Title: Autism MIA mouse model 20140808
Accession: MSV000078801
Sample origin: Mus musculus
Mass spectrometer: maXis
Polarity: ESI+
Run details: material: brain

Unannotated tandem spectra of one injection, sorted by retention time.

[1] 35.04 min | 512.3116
145.108 | 32 / 162.030 | 31
162.948 | 34 / 163.011 | 28
184.067 | 81 / 186.083 | 35
187.080 | 57 / 187.107 | 44
217.099 | 28 / 237.157 | 30
251.124 | 37 / 265.251 | 29
282.192 | 47 / 300.887 | 28
311.190 | 28 / 313.284 | 42
329.192 | 36 / 330.217 | 47
340.302 | 35 / 371.275 | 40
386.759 | 43 / 420.281 | 27
440.146 | 48 / 450.376 | 27
453.308 | 35 / 465.854 | 31
468.291 | 35 / 469.315 | 35
484.478 | 35 / 486.244 | 36
492.354 | 27 / 492.764 | 50
496.354 | 35 / 507.218 | 40
510.358 | 100 / 510.440 | 33

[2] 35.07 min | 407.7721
124.121 | 53 / 135.005 | 48
163.011 | 42 / 164.018 | 44
184.080 | 44 / 205.201 | 36
240.084 | 38 / 262.274 | 44
284.179 | 38 / 291.162 | 50
293.179 | 66 / 294.263 | 36
310.175 | 52 / 311.189 | 100
313.205 | 72 / 321.242 | 36
329.204 | 71 / 331.228 | 42
337.199 | 45 / 337.243 | 46
341.771 | 50 / 349.003 | 39
366.307 | 40 / 370.142 | 38
384.765 | 56 / 385.247 | 39
386.251 | 45 / 389.168 | 45
394.767 | 45 / 395.275 | 40
397.338 | 47 / 398.254 | 39
398.346 | 50 / 399.338 | 41
405.770 | 38 / 406.230 | 80

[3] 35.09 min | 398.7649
135.121 | 41 / 138.007 | 40
163.014 | 31 / 163.112 | 29
176.113 | 29 / 181.026 | 35
193.116 | 30 / 201.157 | 30
211.154 | 32 / 245.135 | 31
253.180 | 56 / 267.172 | 33
271.194 | 30 / 284.159 | 30
295.180 | 35 / 296.258 | 31
302.994 | 30 / 311.187 | 47
313.203 | 80 / 314.206 | 30
315.268 | 36 / 317.167 | 30
319.191 | 32 / 319.224 | 38
321.215 | 61 / 337.204 | 53
338.214 | 30 / 339.223 | 100
365.322 | 36 / 377.164 | 34
380.702 | 30 / 383.325 | 35
386.063 | 31 / 386.767 | 68
388.294 | 33 / 389.258 | 38

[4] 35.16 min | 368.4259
129.054 | 8 / 151.061 | 11
171.125 | 13 / 180.075 | 7
184.070 | 11 / 206.002 | 13
223.191 | 10 / 223.765 | 13
241.188 | 8 / 251.020 | 2
253.177 | 12 / 264.271 | 12
274.944 | 9 / 302.890 | 9
318.018 | 10 / 324.343 | 8
324.938 | 12 / 329.380 | 2
362.258 | 7 / 364.252 | 8
368.423 | 100

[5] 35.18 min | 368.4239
95.086 | 6 / 120.080 | 6
149.131 | 5 / 171.016 | 5
202.977 | 8 / 207.214 | 7
209.180 | 4 / 234.010 | 5
251.752 | 4 / 252.042 | 5
259.275 | 5 / 270.132 | 5
285.149 | 4 / 287.275 | 6
307.919 | 7 / 311.169 | 6
324.945 | 4 / 325.802 | 6
325.914 | 6 / 337.020 | 5
351.295 | 4 / 352.093 | 7
354.328 | 3 / 359.768 | 6
360.199 | 6 / 364.252 | 6
366.292 | 4 / 368.426 | 100

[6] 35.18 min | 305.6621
91.049 | 85 / 93.119 | 63
112.997 | 100 / 136.923 | 58
163.007 | 67 / 174.158 | 77
192.962 | 54 / 212.231 | 69
233.029 | 63 / 241.093 | 71
283.804 | 67 / 292.043 | 44
297.163 | 44 / 298.931 | 31
304.075 | 29

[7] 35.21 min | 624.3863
109.102 | 31 / 124.998 | 36
129.088 | 31 / 129.988 | 43
145.116 | 31 / 167.079 | 36
184.076 | 100 / 190.147 | 32
191.124 | 34 / 198.135 | 37
213.153 | 31 / 232.144 | 39
239.256 | 36 / 246.164 | 33
248.165 | 30 / 254.159 | 43
283.858 | 44 / 297.678 | 36
332.212 | 49 / 334.950 | 50
366.818 | 39 / 400.261 | 50
402.859 | 43 / 423.782 | 31
478.310 | 34 / 491.080 | 33
543.673 | 34 / 556.601 | 36
581.742 | 33 / 590.876 | 39
621.401 | 49 / 621.429 | 65
621.928 | 33 / 622.265 | 31
622.334 | 31 / 622.409 | 53

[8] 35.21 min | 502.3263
47.974 | 29 / 88.930 | 37
120.967 | 31 / 121.102 | 33
123.038 | 34 / 138.959 | 27
151.893 | 45 / 159.113 | 38
236.123 | 26 / 264.271 | 40
291.171 | 32 / 295.209 | 48
307.706 | 34 / 311.187 | 30
314.204 | 26 / 314.274 | 38
314.944 | 27 / 321.203 | 26
339.306 | 31 / 354.366 | 33
358.081 | 30 / 367.188 | 41
368.870 | 31 / 384.745 | 50
387.010 | 44 / 443.233 | 44
449.301 | 39 / 465.344 | 23
479.346 | 31 / 481.207 | 39
486.328 | 38 / 495.793 | 34
499.252 | 26 / 499.360 | 26
500.397 | 28 / 502.327 | 100

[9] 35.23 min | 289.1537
135.086 | 17 / 151.122 | 7
173.092 | 19 / 174.968 | 13
177.023 | 14 / 195.092 | 20
205.891 | 21 / 208.832 | 10
222.909 | 19 / 233.092 | 37
235.095 | 14 / 250.973 | 11
251.150 | 12 / 263.955 | 13
279.061 | 13 / 287.215 | 10
289.150 | 100

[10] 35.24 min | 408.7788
123.119 | 32 / 138.990 | 34
150.136 | 36 / 179.068 | 35
184.072 | 54 / 192.187 | 35
195.084 | 30 / 219.234 | 32
257.217 | 31 / 285.213 | 30
293.176 | 33 / 294.175 | 34
295.205 | 36 / 311.188 | 100
312.188 | 56 / 329.213 | 41
337.174 | 32 / 342.283 | 37
346.297 | 32 / 349.215 | 32
350.290 | 37 / 370.292 | 34
385.756 | 39 / 385.783 | 40
386.263 | 42 / 386.743 | 45
386.799 | 32 / 387.750 | 37
389.726 | 31 / 390.012 | 41
394.758 | 37 / 398.842 | 36
399.335 | 37 / 403.771 | 42
406.812 | 32 / 407.201 | 32

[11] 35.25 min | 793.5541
101.094 | 34 / 133.088 | 32
136.123 | 36 / 147.079 | 33
167.112 | 35 / 169.102 | 34
177.118 | 37 / 183.127 | 38
184.076 | 95 / 205.142 | 32
222.135 | 42 / 226.151 | 45
227.156 | 36 / 238.943 | 37
267.846 | 34 / 281.294 | 30
296.142 | 34 / 327.211 | 36
383.813 | 37 / 397.247 | 40
413.258 | 32 / 443.255 | 33
465.228 | 37 / 474.807 | 32
485.066 | 40 / 569.373 | 31
605.538 | 52 / 650.541 | 32
651.546 | 63 / 652.543 | 100
664.423 | 38 / 724.931 | 35
752.511 | 33 / 755.687 | 33
759.551 | 31 / 780.555 | 32

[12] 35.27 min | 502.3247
121.074 | 23 / 125.093 | 29
146.985 | 24 / 147.106 | 32
194.997 | 20 / 202.997 | 30
256.908 | 30 / 300.170 | 42
314.288 | 24 / 334.681 | 35
339.289 | 25 / 371.786 | 24
373.997 | 24 / 380.272 | 30
385.279 | 24 / 389.212 | 24
390.857 | 19 / 397.176 | 21
403.766 | 42 / 422.236 | 19
423.299 | 26 / 441.241 | 21
441.336 | 40 / 443.247 | 56
443.292 | 26 / 444.232 | 19
454.241 | 19 / 463.300 | 27
464.208 | 32 / 470.320 | 22
475.288 | 25 / 478.375 | 26
479.350 | 19 / 499.367 | 19
500.248 | 24 / 502.329 | 100

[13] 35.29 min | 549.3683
104.111 | 37 / 129.103 | 36
130.047 | 31 / 142.939 | 32
147.115 | 36 / 157.118 | 29
176.129 | 46 / 177.001 | 36
184.074 | 100 / 185.073 | 33
203.161 | 41 / 241.056 | 30
249.033 | 41 / 308.086 | 30
309.174 | 32 / 309.197 | 30
342.698 | 36 / 363.307 | 36
365.163 | 34 / 373.255 | 51
375.248 | 30 / 375.310 | 30
384.741 | 44 / 385.740 | 35
386.255 | 36 / 394.755 | 44
395.272 | 43 / 453.271 | 30
454.953 | 49 / 461.284 | 44
461.329 | 38 / 478.341 | 38
509.263 | 42 / 542.311 | 33
546.333 | 40 / 549.370 | 56

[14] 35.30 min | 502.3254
133.090 | 23 / 142.023 | 31
146.975 | 39 / 147.108 | 48
171.112 | 25 / 185.070 | 34
196.004 | 29 / 225.072 | 45
264.275 | 34 / 296.872 | 27
300.883 | 21 / 315.191 | 36
340.882 | 25 / 365.300 | 29
368.854 | 24 / 380.264 | 26
390.858 | 22 / 393.191 | 28
397.164 | 23 / 416.843 | 28
423.340 | 28 / 424.244 | 31
438.817 | 34 / 438.854 | 29
439.288 | 31 / 443.258 | 75
444.236 | 24 / 444.265 | 27
455.229 | 25 / 460.258 | 29
461.248 | 32 / 475.297 | 25
478.349 | 22 / 499.350 | 34
500.306 | 32 / 502.326 | 100

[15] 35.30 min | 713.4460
169.112 | 50 / 173.095 | 50
175.094 | 53 / 184.072 | 88
186.078 | 59 / 188.126 | 63
191.126 | 100 / 205.146 | 67
212.151 | 58 / 226.162 | 63
238.147 | 63 / 239.118 | 52
256.169 | 60 / 281.171 | 54
297.677 | 62 / 298.879 | 51
306.908 | 50 / 310.913 | 49
319.189 | 73 / 326.195 | 54
354.796 | 89 / 355.890 | 71
365.243 | 57 / 382.995 | 60
401.750 | 56 / 421.799 | 70
435.254 | 51 / 476.802 | 51
539.125 | 68 / 553.373 | 50
556.399 | 49 / 566.875 | 53
671.360 | 84 / 686.901 | 54
700.428 | 49 / 711.878 | 56

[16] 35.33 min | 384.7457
124.132 | 30 / 125.002 | 29
129.017 | 27 / 141.855 | 44
179.012 | 26 / 197.049 | 33
199.137 | 27 / 240.137 | 33
245.136 | 33 / 257.125 | 29
282.159 | 36 / 291.154 | 25
293.050 | 37 / 293.174 | 56
293.268 | 26 / 295.213 | 28
309.179 | 100 / 310.142 | 27
311.188 | 27 / 313.203 | 24
314.214 | 34 / 315.194 | 36
327.197 | 24 / 327.268 | 24
329.214 | 25 / 331.205 | 39
333.205 | 30 / 334.157 | 44
337.265 | 29 / 345.176 | 36
360.297 | 27 / 369.248 | 32
373.770 | 45 / 382.316 | 29
382.422 | 41 / 383.232 | 36

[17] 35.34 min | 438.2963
48.994 | 15 / 105.065 | 18
106.074 | 18 / 111.118 | 16
144.087 | 17 / 157.105 | 27
160.072 | 14 / 171.117 | 21
171.982 | 14 / 173.136 | 16
189.142 | 17 / 198.969 | 20
205.777 | 13 / 210.196 | 14
255.272 | 18 / 266.281 | 26
267.296 | 36 / 280.311 | 13
298.323 | 23 / 342.879 | 16
354.201 | 16 / 364.297 | 19
371.210 | 17 / 385.798 | 21
390.240 | 18 / 390.774 | 16
391.852 | 13 / 393.097 | 17
393.176 | 14 / 393.314 | 15
395.256 | 13 / 420.280 | 16
421.284 | 16 / 421.333 | 14
436.354 | 16 / 438.299 | 100

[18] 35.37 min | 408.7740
51.003 | 20 / 107.088 | 23
109.098 | 22 / 125.002 | 17
163.027 | 17 / 184.074 | 100
199.143 | 20 / 203.184 | 21
216.186 | 23 / 243.225 | 17
264.271 | 23 / 265.271 | 18
265.300 | 20 / 271.228 | 20
281.998 | 25 / 291.157 | 19
311.196 | 28 / 313.214 | 61
315.177 | 22 / 329.193 | 32
331.214 | 40 / 332.226 | 22
337.204 | 17 / 339.265 | 20
357.220 | 17 / 367.384 | 23
371.762 | 24 / 385.743 | 23
386.762 | 26 / 386.799 | 21
389.266 | 17 / 393.756 | 19
394.391 | 21 / 396.277 | 20
399.343 | 25 / 407.225 | 20

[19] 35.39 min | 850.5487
131.104 | 38 / 146.982 | 44
184.079 | 84 / 197.147 | 59
200.140 | 50 / 271.133 | 42
281.691 | 41 / 314.746 | 41
336.218 | 37 / 372.273 | 47
392.864 | 38 / 394.928 | 45
406.251 | 43 / 468.326 | 50
499.314 | 43 / 504.316 | 39
526.685 | 43 / 564.883 | 40
573.037 | 37 / 578.275 | 38
597.613 | 38 / 695.191 | 38
695.396 | 37 / 723.484 | 79
723.538 | 45 / 746.602 | 37
759.545 | 42 / 780.528 | 59
782.548 | 60 / 783.548 | 39
784.729 | 43 / 800.938 | 54
802.525 | 48 / 807.994 | 80
848.536 | 75 / 850.552 | 100

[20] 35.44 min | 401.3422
107.992 | 45 / 118.924 | 31
123.117 | 52 / 135.114 | 30
137.130 | 52 / 151.044 | 31
173.131 | 38 / 175.109 | 38
184.069 | 84 / 185.146 | 40
222.980 | 37 / 249.152 | 32
290.130 | 35 / 293.176 | 33
295.202 | 37 / 304.891 | 37
309.159 | 34 / 314.193 | 32
321.205 | 36 / 331.205 | 46
331.313 | 32 / 337.184 | 33
339.219 | 90 / 343.215 | 44
350.978 | 32 / 354.822 | 35
356.686 | 30 / 357.226 | 49
362.262 | 39 / 366.346 | 32
372.230 | 40 / 377.215 | 55
385.365 | 32 / 399.752 | 45
399.788 | 35 / 401.337 | 100

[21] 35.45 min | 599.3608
128.014 | 39 / 147.104 | 41
154.119 | 39 / 184.072 | 100
199.985 | 51 / 217.128 | 46
221.134 | 41 / 228.207 | 38
230.145 | 46 / 234.902 | 37
256.210 | 39 / 265.002 | 33
293.180 | 45 / 308.977 | 61
345.106 | 36 / 365.068 | 38
406.231 | 56 / 412.232 | 36
414.229 | 38 / 453.119 | 40
497.800 | 41 / 504.236 | 45
505.353 | 43 / 506.341 | 34
519.309 | 42 / 524.957 | 41
531.203 | 41 / 553.331 | 33
553.392 | 37 / 581.694 | 43
583.263 | 39 / 596.299 | 67
596.371 | 46 / 596.447 | 42
597.296 | 36 / 597.360 | 41

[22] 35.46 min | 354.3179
101.042 | 20 / 113.082 | 29
114.082 | 24 / 116.021 | 22
125.126 | 28 / 125.142 | 19
135.079 | 17 / 146.097 | 23
171.162 | 23 / 184.070 | 100
185.078 | 25 / 212.921 | 23
243.182 | 19 / 256.252 | 27
264.266 | 82 / 265.282 | 35
267.130 | 24 / 267.755 | 12
295.202 | 16 / 295.893 | 16
296.102 | 12 / 296.283 | 19
308.921 | 18 / 313.291 | 51
314.306 | 17 / 321.881 | 16
322.766 | 25 / 330.193 | 21
331.230 | 7 / 331.297 | 61
332.306 | 23 / 335.201 | 17
347.219 | 20 / 352.314 | 18
354.320 | 69

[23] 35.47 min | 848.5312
103.083 | 35 / 146.986 | 34
179.127 | 32 / 184.076 | 34
196.140 | 32 / 259.195 | 36
263.228 | 34 / 267.839 | 35
275.152 | 38 / 288.169 | 37
304.176 | 28 / 336.247 | 31
369.695 | 30 / 369.902 | 31
371.004 | 36 / 373.240 | 34
393.255 | 35 / 398.263 | 29
419.271 | 26 / 504.326 | 35
550.151 | 26 / 552.369 | 30
577.501 | 31 / 588.370 | 27
599.498 | 48 / 600.461 | 28
721.454 | 29 / 723.506 | 45
780.534 | 28 / 780.573 | 31
780.807 | 43 / 782.573 | 60
807.997 | 100 / 809.008 | 72
809.085 | 30 / 848.530 | 30

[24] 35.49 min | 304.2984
107.021 | 30 / 154.949 | 15
187.088 | 18 / 190.174 | 23
213.243 | 27 / 221.166 | 26
223.119 | 30 / 252.171 | 29
255.921 | 19 / 281.301 | 24
289.213 | 20 / 290.042 | 8
290.140 | 38 / 304.296 | 100

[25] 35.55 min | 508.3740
104.116 | 43 / 120.063 | 33
124.996 | 58 / 157.078 | 36
171.099 | 50 / 184.072 | 36
200.053 | 25 / 235.131 | 35
250.111 | 35 / 264.268 | 34
271.273 | 29 / 293.030 | 26
309.173 | 24 / 309.204 | 22
312.194 | 34 / 320.206 | 33
337.279 | 25 / 345.187 | 26
364.240 | 30 / 364.821 | 31
365.262 | 42 / 365.291 | 36
365.314 | 31 / 366.312 | 100
381.211 | 29 / 398.199 | 24
401.184 | 26 / 433.224 | 32
438.213 | 26 / 449.182 | 27
474.304 | 26 / 485.253 | 25
495.659 | 45 / 506.255 | 28
506.327 | 30 / 506.381 | 29

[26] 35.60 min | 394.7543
133.896 | 54 / 135.074 | 72
137.041 | 82 / 183.038 | 63
184.070 | 72 / 185.078 | 58
196.123 | 75 / 203.068 | 68
212.155 | 93 / 247.204 | 53
263.264 | 79 / 264.168 | 58
264.271 | 60 / 282.242 | 98
292.030 | 60 / 293.203 | 88
295.242 | 67 / 307.148 | 68
307.242 | 70 / 313.277 | 63
324.146 | 67 / 325.957 | 67
338.207 | 61 / 339.225 | 98
342.809 | 63 / 349.230 | 56
362.273 | 70 / 367.200 | 100
371.881 | 60 / 373.259 | 72
380.819 | 88 / 381.269 | 81
386.368 | 86 / 386.767 | 75
393.210 | 84 / 393.247 | 89

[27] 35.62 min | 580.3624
95.086 | 45 / 126.018 | 27
138.093 | 100 / 173.100 | 45
184.070 | 78 / 184.105 | 40
203.156 | 40 / 208.134 | 31
215.096 | 40 / 226.959 | 40
239.155 | 28 / 248.030 | 28
308.104 | 28 / 311.186 | 31
322.805 | 34 / 345.184 | 30
367.176 | 34 / 375.965 | 29
397.291 | 31 / 408.273 | 40
414.739 | 31 / 439.263 | 32
439.298 | 42 / 440.293 | 37
449.237 | 33 / 479.311 | 30
511.317 | 33 / 520.769 | 29
532.804 | 29 / 535.069 | 30
540.659 | 38 / 577.314 | 29
577.379 | 52 / 578.337 | 43
578.379 | 37 / 580.370 | 77

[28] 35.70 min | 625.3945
115.074 | 13 / 123.086 | 15
124.993 | 13 / 145.955 | 13
162.119 | 12 / 170.914 | 19
179.044 | 13 / 184.073 | 13
186.118 | 20 / 271.178 | 16
274.173 | 18 / 280.188 | 13
295.202 | 13 / 311.306 | 13
311.864 | 14 / 320.039 | 16
337.681 | 18 / 345.742 | 11
352.209 | 19 / 356.221 | 15
363.288 | 12 / 405.137 | 12
414.852 | 15 / 431.248 | 14
441.315 | 19 / 479.306 | 17
518.299 | 13 / 554.810 | 17
602.899 | 17 / 606.914 | 18
621.932 | 20 / 622.458 | 14
622.602 | 14 / 623.381 | 14
623.416 | 18 / 625.390 | 100

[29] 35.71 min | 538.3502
104.115 | 35 / 116.087 | 29
125.002 | 26 / 147.108 | 24
151.009 | 22 / 177.094 | 31
184.071 | 100 / 185.073 | 35
199.982 | 26 / 200.101 | 23
219.157 | 23 / 239.238 | 21
264.265 | 23 / 277.181 | 24
282.289 | 25 / 289.152 | 26
327.862 | 21 / 339.272 | 25
344.327 | 27 / 362.262 | 34
365.278 | 34 / 397.299 | 31
397.346 | 33 / 398.787 | 22
415.752 | 29 / 426.886 | 22
439.309 | 30 / 440.326 | 23
451.508 | 21 / 459.780 | 30
475.370 | 29 / 520.500 | 37
522.527 | 24 / 534.361 | 23
535.403 | 23 / 538.347 | 38

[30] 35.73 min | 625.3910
117.091 | 71 / 118.088 | 56
146.975 | 79 / 166.090 | 67
185.075 | 59 / 185.165 | 59
191.127 | 63 / 196.163 | 64
200.095 | 71 / 202.114 | 67
205.139 | 60 / 219.800 | 64
221.149 | 59 / 241.136 | 66
247.148 | 59 / 249.165 | 66
259.144 | 67 / 272.168 | 100
289.199 | 84 / 292.853 | 74
296.255 | 70 / 297.197 | 69
297.856 | 94 / 308.177 | 91
333.209 | 57 / 363.285 | 66
380.175 | 59 / 424.879 | 63
447.322 | 74 / 461.295 | 56
480.347 | 56 / 548.407 | 74
578.280 | 60 / 586.379 | 93
615.412 | 70 / 622.403 | 69

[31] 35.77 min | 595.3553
101.058 | 63 / 104.107 | 56
143.106 | 45 / 172.112 | 46
186.129 | 73 / 207.997 | 93
211.091 | 42 / 219.137 | 49
227.082 | 54 / 230.870 | 42
320.897 | 40 / 327.218 | 60
331.201 | 71 / 356.908 | 95
361.226 | 40 / 365.289 | 42
396.657 | 57 / 417.229 | 61
435.919 | 52 / 452.163 | 39
453.321 | 100 / 453.352 | 39
483.989 | 45 / 489.385 | 42
491.243 | 43 / 492.279 | 55
577.434 | 38 / 579.332 | 39
584.364 | 61 / 592.385 | 50
592.893 | 39 / 593.232 | 43
593.432 | 64 / 595.351 | 92

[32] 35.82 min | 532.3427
46.002 | 23 / 104.103 | 35
104.926 | 24 / 140.070 | 29
146.983 | 29 / 147.982 | 28
155.065 | 28 / 176.993 | 38
184.070 | 25 / 194.010 | 32
249.162 | 40 / 285.196 | 49
327.286 | 29 / 329.214 | 20
340.225 | 33 / 346.715 | 29
382.104 | 25 / 387.197 | 25
394.802 | 30 / 406.206 | 26
431.359 | 23 / 449.937 | 29
450.971 | 23 / 459.247 | 23
471.269 | 29 / 472.284 | 32
472.846 | 40 / 474.272 | 37
478.323 | 20 / 484.172 | 37
496.837 | 24 / 512.327 | 31
529.386 | 25 / 530.305 | 38
530.357 | 41 / 532.345 | 100

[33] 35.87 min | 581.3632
125.002 | 22 / 146.997 | 14
161.113 | 24 / 164.016 | 19
184.072 | 46 / 220.150 | 19
257.125 | 16 / 266.162 | 17
268.174 | 24 / 273.127 | 24
282.175 | 22 / 295.141 | 16
303.230 | 14 / 308.107 | 17
316.237 | 19 / 346.844 | 15
364.833 | 15 / 365.117 | 19
366.822 | 14 / 367.271 | 16
431.768 | 30 / 436.271 | 15
445.263 | 16 / 449.191 | 15
462.299 | 18 / 468.906 | 23
491.251 | 17 / 498.790 | 26
502.835 | 21 / 504.307 | 17
508.186 | 24 / 512.258 | 15
513.323 | 16 / 578.386 | 20
579.308 | 15 / 581.361 | 100

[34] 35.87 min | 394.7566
127.141 | 37 / 137.041 | 43
149.136 | 46 / 159.130 | 40
165.018 | 42 / 184.072 | 100
186.143 | 26 / 200.151 | 32
222.158 | 57 / 226.139 | 18
241.185 | 22 / 250.164 | 14
250.255 | 53 / 253.132 | 34
255.202 | 31 / 264.269 | 58
304.193 | 38 / 311.214 | 34
313.214 | 31 / 316.357 | 16
321.217 | 53 / 331.299 | 35
351.344 | 29 / 354.216 | 56
360.285 | 42 / 363.228 | 17
369.825 | 23 / 371.770 | 37
373.770 | 39 / 380.854 | 8
393.207 | 35

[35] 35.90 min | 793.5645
88.960 | 38 / 146.982 | 70
162.966 | 36 / 177.113 | 83
184.071 | 66 / 184.108 | 38
191.133 | 42 / 233.144 | 37
244.174 | 41 / 247.201 | 36
249.162 | 37 / 252.165 | 42
256.716 | 39 / 311.207 | 36
326.305 | 41 / 341.309 | 36
382.217 | 43 / 397.675 | 39
417.265 | 41 / 447.279 | 44
490.312 | 36 / 493.854 | 37
605.546 | 66 / 618.875 | 38
649.509 | 39 / 651.543 | 94
652.574 | 63 / 748.493 | 39
754.538 | 40 / 761.593 | 36
774.565 | 48 / 780.542 | 47
782.544 | 100 / 782.651 | 40
790.559 | 44 / 793.566 | 48

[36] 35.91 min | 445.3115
90.006 | 10 / 97.098 | 12
125.000 | 14 / 163.027 | 12
196.820 | 8 / 198.968 | 14
226.946 | 13 / 229.132 | 7
237.028 | 15 / 247.830 | 9
281.908 | 11 / 295.192 | 6
306.897 | 8 / 358.208 | 11
362.856 | 7 / 387.233 | 6
404.413 | 11 / 413.302 | 11
425.822 | 10 / 426.307 | 14
442.168 | 11 / 442.209 | 11
443.287 | 8 / 445.312 | 100

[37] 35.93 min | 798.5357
80.903 | 34 / 133.080 | 45
133.099 | 46 / 136.121 | 34
146.983 | 42 / 148.106 | 38
164.011 | 35 / 184.075 | 100
185.077 | 71 / 191.129 | 35
219.122 | 49 / 220.951 | 48
242.159 | 40 / 249.165 | 42
274.186 | 39 / 291.877 | 45
301.857 | 39 / 304.027 | 38
325.867 | 36 / 331.907 | 42
497.906 | 38 / 501.190 | 36
509.316 | 35 / 546.839 | 36
553.342 | 37 / 560.882 | 41
632.919 | 38 / 653.494 | 35
693.440 | 48 / 724.459 | 41
728.502 | 35 / 729.976 | 35
754.526 | 38 / 782.574 | 68
795.612 | 38 / 796.489 | 66

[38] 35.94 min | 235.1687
107.021 | 20 / 123.060 | 17
135.049 | 19 / 135.081 | 8
151.861 | 19 / 153.005 | 6
154.828 | 24 / 175.078 | 21
179.112 | 21 / 180.110 | 14
191.869 | 13 / 219.139 | 20
219.172 | 9 / 233.129 | 16
235.170 | 100

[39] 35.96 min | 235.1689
134.952 | 14 / 135.049 | 19
165.036 | 11 / 179.104 | 13
179.966 | 5 / 192.101 | 26
212.141 | 24 / 216.112 | 9
217.955 | 17 / 218.028 | 11
218.981 | 9 / 219.134 | 14
235.169 | 100

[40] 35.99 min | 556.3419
61.886 | 26 / 105.069 | 43
108.004 | 29 / 132.950 | 28
133.065 | 30 / 135.109 | 27
146.990 | 39 / 184.067 | 52
193.072 | 31 / 193.125 | 39
198.969 | 28 / 211.149 | 39
231.181 | 29 / 308.090 | 34
330.873 | 32 / 357.246 | 25
374.917 | 40 / 415.340 | 65
416.329 | 39 / 419.894 | 25
426.069 | 29 / 427.297 | 25
437.169 | 48 / 468.889 | 31
474.478 | 37 / 474.933 | 28
476.320 | 31 / 477.362 | 31
478.358 | 25 / 490.287 | 34
497.317 | 27 / 506.346 | 30
506.381 | 28 / 553.444 | 32
554.365 | 29 / 556.341 | 100
